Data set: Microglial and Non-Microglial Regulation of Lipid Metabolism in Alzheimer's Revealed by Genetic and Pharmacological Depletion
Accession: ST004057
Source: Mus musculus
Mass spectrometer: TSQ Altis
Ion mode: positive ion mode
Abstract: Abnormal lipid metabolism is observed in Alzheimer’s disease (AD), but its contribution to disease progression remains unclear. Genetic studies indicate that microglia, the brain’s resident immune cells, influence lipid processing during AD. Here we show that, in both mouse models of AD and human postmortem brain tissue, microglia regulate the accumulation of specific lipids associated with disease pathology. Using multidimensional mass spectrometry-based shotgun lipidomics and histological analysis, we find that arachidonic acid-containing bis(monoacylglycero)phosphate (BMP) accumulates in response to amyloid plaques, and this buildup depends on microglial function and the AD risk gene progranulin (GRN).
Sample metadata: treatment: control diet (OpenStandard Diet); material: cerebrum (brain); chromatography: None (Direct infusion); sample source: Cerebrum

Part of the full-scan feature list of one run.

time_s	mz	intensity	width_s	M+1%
362	898.4	3.5e5	7	-
362	707.4	3.4e5	17	-
362	878.4	3.3e5	10	-
362	913.1	2.8e5	11	-
362	973.1	2.7e5	26	-
362	960.4	2.7e5	30	-
362	930.3	2.6e5	20	-
362	850.6	4.2e5	38	71
362	971.6	4.0e5	7	-
362	844.2	3.3e5	10	-
362	632.7	2.9e5	40	-
362	929.6	2.9e5	318	-
362	977.7	2.8e5	58	-
362	920.7	2.8e5	19	-
363	810.6	2.5e6	4	37
363	778.3	5.8e5	10	-
363	914.9	4.5e5	67	-
363	730.2	3.9e5	14	-
363	653.3	3.7e5	24	-
363	748.9	3.5e5	18	-
363	879.6	3.2e5	21	-
363	865.8	3.2e5	17	-
363	863.9	3.1e5	15	-
363	954.3	3.1e5	9	-
363	861.8	2.9e5	18	-
363	651.5	2.9e5	14	-
363	715.8	2.8e5	55	-
363	931.1	2.6e5	7	-
363	672.0	2.6e5	10	-
364	839.6	5.3e5	328	-
364	746.2	4.8e5	19	-
364	877.5	3.4e5	38	-
364	830.0	3.3e5	15	-
364	633.0	3.3e5	16	-
364	975.7	3.0e5	20	-
364	998.9	3.0e5	12	-
364	902.3	2.9e5	15	-
364	908.5	2.9e5	34	-
364	933.7	2.8e5	13	-
365	679.4	9.6e5	319	-
